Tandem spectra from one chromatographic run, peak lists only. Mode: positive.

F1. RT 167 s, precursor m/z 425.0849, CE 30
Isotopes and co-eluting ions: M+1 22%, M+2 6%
mz,intensity
112.0757,52
158.0815,37
184.0737,210
218.2510,68
425.0845,999

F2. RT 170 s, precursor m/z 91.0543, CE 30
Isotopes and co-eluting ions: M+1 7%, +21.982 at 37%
mz,intensity
65.0388,142
91.0544,999

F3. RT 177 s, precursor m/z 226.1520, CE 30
mz,intensity
91.0543,21
92.0577,21
95.0857,51
96.0889,55
119.0494,50
120.0526,121
123.0807,26
124.0840,30
147.0439,36
148.0475,177
150.1001,27
175.0392,62
176.0425,621
193.0454,108
208.0688,999

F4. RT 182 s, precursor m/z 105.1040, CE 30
mz,intensity
58.0655,56
59.0688,79
60.0811,736
61.0844,999

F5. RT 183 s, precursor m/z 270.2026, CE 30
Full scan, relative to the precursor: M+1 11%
mz,intensity
104.1070,999

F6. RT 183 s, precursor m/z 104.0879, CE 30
mz,intensity
58.0654,88
59.0733,28
60.0811,999

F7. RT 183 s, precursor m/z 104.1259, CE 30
mz,intensity
58.0655,84
59.0733,29
60.0811,999

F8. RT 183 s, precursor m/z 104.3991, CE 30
mz,intensity
58.0654,82
59.0732,26
60.0811,999

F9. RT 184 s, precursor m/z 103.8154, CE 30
mz,intensity
58.0655,88
59.0732,32
60.0811,999

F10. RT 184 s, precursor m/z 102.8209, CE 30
mz,intensity
82.9312,999
89.9783,890

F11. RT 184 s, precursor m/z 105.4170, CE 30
mz,intensity
58.0655,60
59.0687,89
60.0811,704
61.0844,999

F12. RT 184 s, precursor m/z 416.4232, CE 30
mz,intensity
56.9700,551
73.4316,510
80.5976,493
174.2010,481
191.7264,476
220.0971,999

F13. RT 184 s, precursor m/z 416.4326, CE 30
mz,intensity
50.2070,240
106.5042,294
119.2314,233
215.5482,500
215.5693,999
239.6886,280
348.7602,262

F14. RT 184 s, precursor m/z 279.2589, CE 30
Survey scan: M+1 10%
mz,intensity
104.1071,997
113.1636,999
212.5423,46

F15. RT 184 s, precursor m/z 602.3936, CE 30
mz,intensity
104.1071,999
270.2026,66

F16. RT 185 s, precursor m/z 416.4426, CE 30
mz,intensity
52.1153,411
62.3387,406
70.0376,269
91.8226,348
99.7612,406
103.0891,348
129.3910,355
175.4205,380
217.3473,999
405.5983,430

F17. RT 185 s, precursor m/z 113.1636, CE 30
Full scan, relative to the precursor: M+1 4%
mz,intensity
66.1156,13
69.1375,247
113.1636,999

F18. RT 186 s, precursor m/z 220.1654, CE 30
mz,intensity
68.8895,463
96.0530,582
141.0006,999
142.0038,707

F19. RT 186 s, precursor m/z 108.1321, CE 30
mz,intensity
58.0654,20
60.0811,114
61.0874,72
108.1322,999

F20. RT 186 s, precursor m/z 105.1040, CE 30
mz,intensity
58.0654,67
59.0689,103
60.0811,695
61.0844,999

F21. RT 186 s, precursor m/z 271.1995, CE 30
mz,intensity
104.1071,999
105.1105,809
213.9255,29

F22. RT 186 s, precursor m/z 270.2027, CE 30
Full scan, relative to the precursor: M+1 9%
mz,intensity
104.1071,999

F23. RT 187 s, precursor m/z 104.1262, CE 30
mz,intensity
58.0654,94
59.0732,33
60.0811,999

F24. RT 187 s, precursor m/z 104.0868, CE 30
mz,intensity
58.0655,95
59.0733,24
60.0811,999

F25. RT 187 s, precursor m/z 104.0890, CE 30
mz,intensity
58.0655,84
59.0732,29
60.0811,999

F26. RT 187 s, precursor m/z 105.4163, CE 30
mz,intensity
58.0655,65
59.0688,83
60.0811,675
61.0844,999

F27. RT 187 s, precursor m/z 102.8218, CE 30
mz,intensity
55.0545,45
61.0109,999

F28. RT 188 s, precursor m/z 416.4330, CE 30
mz,intensity
119.0858,964
155.1250,600
161.0956,999
165.8853,791

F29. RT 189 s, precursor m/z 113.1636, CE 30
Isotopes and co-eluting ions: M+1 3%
mz,intensity
57.0701,569
59.0347,511
67.0543,749
70.0289,999
95.0494,668

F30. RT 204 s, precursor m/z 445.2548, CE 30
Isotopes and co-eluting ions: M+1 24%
mz,intensity
59.0607,999

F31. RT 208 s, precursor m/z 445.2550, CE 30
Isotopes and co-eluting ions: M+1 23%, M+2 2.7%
mz,intensity
59.0607,999

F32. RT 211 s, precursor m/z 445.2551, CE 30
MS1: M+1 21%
mz,intensity
59.0607,999

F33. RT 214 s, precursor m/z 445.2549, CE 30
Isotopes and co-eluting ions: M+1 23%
mz,intensity
59.0607,999

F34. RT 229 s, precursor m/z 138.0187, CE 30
mz,intensity
92.0496,22
94.0652,999
95.0491,78
120.0445,955
138.0189,26

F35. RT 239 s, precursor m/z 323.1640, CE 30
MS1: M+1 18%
mz,intensity
84.0809,999
164.0741,656
323.1638,507

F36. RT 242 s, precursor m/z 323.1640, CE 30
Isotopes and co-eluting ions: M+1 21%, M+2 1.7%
mz,intensity
84.0809,999
164.0741,655
323.1639,514

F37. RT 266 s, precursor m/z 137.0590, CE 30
mz,intensity
95.0434,479
120.0395,999
122.0362,421

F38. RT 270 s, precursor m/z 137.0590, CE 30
mz,intensity
120.0395,999

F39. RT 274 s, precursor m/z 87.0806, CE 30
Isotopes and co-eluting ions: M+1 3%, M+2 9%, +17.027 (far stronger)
mz,intensity
57.0703,140
69.0699,999
70.0652,148
87.0805,429

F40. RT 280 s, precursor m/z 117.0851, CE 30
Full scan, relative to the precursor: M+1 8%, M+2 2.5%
mz,intensity
71.0493,30
75.0633,13
89.0902,97
107.1008,20
117.0851,999

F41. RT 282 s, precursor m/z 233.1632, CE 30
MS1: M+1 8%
mz,intensity
117.0851,999

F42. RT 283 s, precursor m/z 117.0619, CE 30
mz,intensity
75.0632,141
89.0902,999
107.1008,60

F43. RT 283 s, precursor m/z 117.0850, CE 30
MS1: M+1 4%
mz,intensity
75.0634,12
89.0902,91
107.1008,11
117.0851,999

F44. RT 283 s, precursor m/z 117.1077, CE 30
mz,intensity
75.0634,163
89.0902,999
107.1008,93

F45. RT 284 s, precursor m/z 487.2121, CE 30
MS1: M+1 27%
mz,intensity
117.0851,999

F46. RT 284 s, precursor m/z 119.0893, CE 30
mz,intensity
61.0110,16
89.0902,97
90.0942,12
91.0543,90
96.0526,22
107.1016,15
119.0900,999

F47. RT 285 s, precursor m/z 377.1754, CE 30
mz,intensity
117.0852,999
215.0514,28

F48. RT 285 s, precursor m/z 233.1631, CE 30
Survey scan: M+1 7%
mz,intensity
117.0852,999

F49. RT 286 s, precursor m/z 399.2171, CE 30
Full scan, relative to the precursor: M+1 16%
mz,intensity
117.0851,999
150.0554,26

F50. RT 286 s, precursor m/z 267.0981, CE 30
mz,intensity
150.0551,999
267.0977,93

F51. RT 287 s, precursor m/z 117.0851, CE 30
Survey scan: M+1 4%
mz,intensity
75.0633,9
89.0902,110
117.0851,999

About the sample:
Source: Arabidopsis thaliana
MS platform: Thermo Q Exactive HF hybrid Orbitrap
This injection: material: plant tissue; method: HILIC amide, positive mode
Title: Arabidopsis Nit1 knockout metabolomics
